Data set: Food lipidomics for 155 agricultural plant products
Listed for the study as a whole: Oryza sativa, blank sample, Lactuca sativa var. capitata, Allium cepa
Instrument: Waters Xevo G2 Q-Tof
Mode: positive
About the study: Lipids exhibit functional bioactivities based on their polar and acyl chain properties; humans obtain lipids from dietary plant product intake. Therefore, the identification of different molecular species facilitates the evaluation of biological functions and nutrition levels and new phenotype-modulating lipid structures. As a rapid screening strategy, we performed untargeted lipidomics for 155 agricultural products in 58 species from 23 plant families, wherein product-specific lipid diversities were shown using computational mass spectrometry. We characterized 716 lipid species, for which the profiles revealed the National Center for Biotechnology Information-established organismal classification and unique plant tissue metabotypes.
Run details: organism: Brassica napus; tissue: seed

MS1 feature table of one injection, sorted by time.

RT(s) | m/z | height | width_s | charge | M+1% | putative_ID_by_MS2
476 | 1042.8935 | 4.0e4 | 8 | 1 | 77 |
476 | 946.8366 | 2.0e4 | 10 | 1 | 55 |
476 | 948.8561 | 9.8e3 | 11 | 1 | 22 |
476 | 1014.8677 | 3.9e3 | 11 | 1 | 74 |
476 | 1083.9233 | 2.0e3 | 11 | 1 | 63 |
478 | 894.7497 | 1.1e5 | 8 | 1 | 63 |
478 | 972.8528 | 2.3e4 | 8 | 1 | 64 |
478 | 1010.8512 | 3.9e3 | 7 | - | - |
478 | 899.7024 | 3.4e3 | 8 | 1 | 60 |
478 | 936.7852 | 3.2e3 | 10 | - | - |
480 | 968.8211 | 4.8e4 | 9 | 1 | 67 |
480 | 1058.8934 | 5.8e3 | 9 | - | - |
480 | 780.7111 | 2.3e3 | 17 | 1 | 71 |
480 | 857.7314 | 2.3e3 | 11 | - | - |
480 | 1060.8967 | 2.1e3 | 8 | - | - |
482 | 818.7174 | 4.4e3 | 11 | 1 | 59 |
482 | 780.7040 | 2.6e3 | 12 | 1 | 63 |
482 | 1060.9114 | 2.0e3 | 15 | - | - |
484 | 880.7131 | 1.5e4 | 6 | 1 | 64 |
484 | 920.7684 | 8.3e3 | 6 | - | - |
484 | 994.8392 | 7.3e3 | 7 | 1 | 66 |
484 | 1024.8843 | 6.2e3 | 12 | - | - |
484 | 1085.9452 | 2.1e3 | 10 | - | - |
485 | 1044.9117 | 4.4e4 | 6 | 1 | 70 |
485 | 921.7601 | 5.7e3 | 9 | 1 | 48 |
485 | 918.8088 | 2.6e3 | 5 | - | - |
486 | 844.7341 | 3.4e4 | 11 | 1 | 63 |
486 | 806.7097 | 2.3e3 | 15 | 1 | 60 |
488 | 768.7057 | 3.1e3 | 11 | 1 | 49 |
489 | 998.8698 | 3.6e4 | 7 | 1 | 70 |
489 | 1000.8836 | 3.1e4 | 10 | 1 | 72 |
489 | 1048.9410 | 1.6e4 | 7 | 1 | 81 |
489 | 188.9581 | 2.6e3 | 98 | - | - |
489 | 1053.9012 | 2.5e3 | 7 | - | - |
491 | 870.7494 | 1.8e5 | 8 | 1 | 63 | C55H100NO6+
491 | 911.7754 | 1.0e4 | 6 | 1 | 15 |
491 | 1041.8909 | 3.7e3 | 14 | - | - |
491 | 948.8635 | 1.9e3 | 14 | - | - |
493 | 944.8218 | 8.1e4 | 8 | 1 | 67 |
493 | 985.8448 | 7.3e3 | 8 | - | - |
493 | 902.7184 | 2.5e3 | 10 | - | - |
493 | 950.8698 | 2.0e3 | 11 | - | - |
493 | 951.8597 | 2.0e3 | 6 | - | - |
495 | 896.7645 | 1.8e5 | 8 | 1 | 63 | TG 54:6, C57H98O6 [M+NH4]+
495 | 1026.8992 | 4.5e4 | 8 | 1 | 74 | C65H120NO7+
495 | 937.7921 | 1.0e4 | 8 | - | - | C59H105N2O6+
495 | 1011.8658 | 6.0e3 | 17 | - | - |
495 | 832.7355 | 3.5e3 | 8 | - | - |
495 | 987.8575 | 3.0e3 | 11 | 1 | 35 |
495 | 1016.8823 | 2.3e3 | 17 | - | - |
495 | 1067.9214 | 2.2e3 | 6 | - | - |
497 | 970.8380 | 9.8e4 | 8 | 1 | 67 | C61H112NO7+
497 | 1012.8706 | 6.8e3 | 8 | 1 | 51 |
497 | 976.8781 | 6.8e3 | 17 | 1 | 51 |
497 | 794.7180 | 3.8e3 | 17 | - | - |
497 | 938.8185 | 2.7e3 | 15 | - | - |
499 | 820.7333 | 9.7e3 | 12 | 1 | 52 |
499 | 858.7499 | 5.1e3 | 8 | 1 | 49 |
499 | 975.8574 | 4.5e3 | 11 | - | - |
501 | 1000.8827 | 4.1e4 | 8 | 1 | 67 | C63H118NO7+
501 | 996.8528 | 2.4e4 | 9 | 1 | 70 |
501 | 1042.9009 | 8.5e3 | 15 | 1 | 76 |
501 | 782.7208 | 3.9e3 | 13 | 1 | 45 |
503 | 922.7812 | 9.1e4 | 9 | 1 | 63 | TG 56:7, C59H100O6 [M+NH4]+
505 | 808.7324 | 4.7e3 | 15 | 1 | 60 |
505 | 964.8188 | 3.7e3 | 9 | - | - |
507 | 1022.8621 | 9.4e3 | 9 | 1 | 62 |
507 | 884.7654 | 3.0e3 | 11 | 1 | 76 |
509 | 846.7494 | 1.0e5 | 9 | 1 | 57 | TG 50:3, C53H96O6 [M+NH4]+
509 | 948.8004 | 1.3e4 | 7 | 1 | 69 |
509 | 887.7766 | 6.5e3 | 9 | 1 | 65 |
511 | 872.7644 | 2.9e5 | 8 | 1 | 61 |
511 | 1028.9124 | 8.7e4 | 10 | 1 | 68 |
511 | 913.7907 | 1.9e4 | 10 | 1 | 66 |
511 | 877.7142 | 5.4e3 | 9 | - | - |
511 | 947.8458 | 3.2e3 | 12 | - | - |
511 | 893.6942 | 2.1e3 | 8 | - | - |
513 | 1069.9393 | 4.2e3 | 8 | 1 | 79 |
513 | 991.8675 | 3.3e3 | 21 | 1 | 79 |
513 | 910.7882 | 3.2e3 | 8 | 1 | 83 |
513 | 1033.8659 | 2.7e3 | 10 | - | - |
515 | 898.7805 | 2.2e5 | 10 | 1 | 64 | TG 54:5, C57H100O6 [M+NH4]+
515 | 1026.8992 | 9.3e4 | 8 | 1 | 75 |
515 | 939.8077 | 1.4e4 | 10 | 1 | 55 | C59H107N2O6+
515 | 1067.9222 | 4.4e3 | 8 | 1 | 77 |
515 | 834.7467 | 3.8e3 | 12 | - | - |
517 | 1054.9326 | 8.5e3 | 8 | 1 | 77 |
517 | 860.7658 | 5.5e3 | 12 | 1 | 51 |
517 | 903.7363 | 5.4e3 | 10 | 1 | 70 |
517 | 796.7340 | 5.2e3 | 10 | 1 | 51 |
517 | 1014.8691 | 2.5e3 | 14 | - | - |
517 | 919.7125 | 2.2e3 | 8 | - | - |
521 | 924.7972 | 2.0e5 | 8 | 1 | 66 | TG 56:6, C59H102O6 [M+NH4]+
521 | 972.8514 | 2.5e4 | 10 | 1 | 62 |
521 | 1039.8947 | 1.2e4 | 10 | 1 | 92 |
521 | 929.7560 | 6.1e3 | 8 | - | - |
521 | 1014.8923 | 3.3e3 | 16 | - | - |
521 | 1013.8828 | 2.9e3 | 18 | - | - |
523 | 998.8694 | 1.4e5 | 10 | 1 | 73 |
523 | 965.8231 | 9.8e3 | 10 | 1 | 80 |
